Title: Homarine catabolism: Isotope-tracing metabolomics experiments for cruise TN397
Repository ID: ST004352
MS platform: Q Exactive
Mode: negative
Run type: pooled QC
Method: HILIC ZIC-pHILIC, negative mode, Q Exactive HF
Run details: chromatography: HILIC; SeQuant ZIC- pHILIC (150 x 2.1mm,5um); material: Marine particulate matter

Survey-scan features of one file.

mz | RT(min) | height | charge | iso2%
147.056 | 3.10 | 5.2e4 | - | -
134.054 | 3.10 | 5.1e4 | - | -
249.177 | 3.10 | 4.9e4 | - | -
473.283 | 3.10 | 4.6e4 | - | -
124.059 | 3.10 | 4.2e4 | - | -
61.017 | 3.12 | 5.0e5 | - | -
187.073 | 3.12 | 7.9e4 | - | -
96.044 | 3.12 | 7.7e4 | - | -
155.036 | 3.12 | 7.0e4 | - | -
103.029 | 3.12 | 5.9e4 | - | -
139.062 | 3.12 | 5.2e4 | - | -
123.030 | 3.12 | 4.8e4 | - | -
222.970 | 3.15 | 5.4e4 | - | -
126.066 | 3.15 | 4.4e4 | - | -
87.044 | 3.19 | 4.5e5 | - | -
68.024 | 3.19 | 6.3e4 | - | -
238.128 | 3.19 | 6.1e4 | - | -
115.014 | 3.19 | 4.7e4 | - | -
61.037 | 3.21 | 7.4e4 | - | -
134.071 | 3.22 | 2.5e5 | - | -
162.078 | 3.22 | 2.0e5 | - | -
117.020 | 3.22 | 1.2e5 | - | -
169.051 | 3.22 | 8.9e4 | - | -
191.057 | 3.22 | 6.5e4 | - | -
200.057 | 3.22 | 6.0e4 | - | -
85.003 | 3.22 | 5.7e4 | - | -
154.061 | 3.22 | 5.4e4 | - | -
161.046 | 3.24 | 1.8e5 | - | -
146.035 | 3.24 | 1.4e5 | - | -
93.045 | 3.24 | 1.2e5 | - | -
139.937 | 3.24 | 8.7e4 | - | -
147.056 | 3.24 | 5.0e4 | - | -
129.045 | 3.24 | 4.2e4 | - | -
117.091 | 3.25 | 4.5e4 | - | -
76.987 | 3.28 | 5.4e5 | - | -
192.913 | 3.30 | 9.9e4 | - | -
61.009 | 3.30 | 5.7e4 | - | -
194.910 | 3.30 | 5.5e4 | - | -
123.586 | 3.30 | 4.2e4 | - | -
99.008 | 3.31 | 4.4e4 | - | -
